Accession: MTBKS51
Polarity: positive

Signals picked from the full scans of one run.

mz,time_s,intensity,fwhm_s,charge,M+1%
486.503,1036,6.9e1,4,-,-
473.379,1037,1.8e2,9,-,-
610.518,1037,1.3e2,6,-,-
381.326,1037,1.3e2,20,-,-
412.392,1037,1.1e2,44,-,-
719.555,1037,8.0e1,8,-,-
456.366,1037,7.5e1,5,-,-
716.558,1037,7.0e1,6,-,-
654.601,1037,2.1e2,9,-,-
658.509,1037,1.4e2,7,-,-
700.672,1037,1.3e2,5,-,-
511.402,1037,8.3e1,6,-,-
1040.905,1037,6.3e1,4,-,-
485.489,1037,6.3e1,7,-,-
921.733,1037,5.5e1,7,-,-
514.527,1038,1.2e2,5,-,-
652.563,1038,1.1e2,3,-,-
542.560,1038,8.7e1,3,-,-
667.683,1038,7.3e1,3,-,-
470.373,1038,6.6e1,2,-,-
626.561,1038,2.0e2,5,-,-
637.641,1038,2.0e2,39,-,-
514.434,1038,1.7e2,9,-,-
395.340,1038,1.6e2,61,-,-
625.643,1038,1.3e2,7,-,-
740.647,1038,1.1e2,3,-,-
483.375,1038,1.0e2,6,-,-
698.223,1038,9.7e1,7,-,-
718.716,1038,9.2e1,6,-,-
661.637,1039,1.8e2,8,-,-
397.349,1039,1.4e2,17,-,-
653.676,1039,1.0e2,32,-,-
699.227,1039,8.6e1,5,-,-
528.559,1039,8.6e1,6,-,-
679.695,1039,7.9e1,4,-,-
430.341,1039,7.6e1,8,-,-
732.734,1039,7.0e1,3,-,-
724.635,1039,1.2e2,8,-,-
513.517,1039,1.1e2,3,-,-
398.373,1039,1.1e2,21,-,-
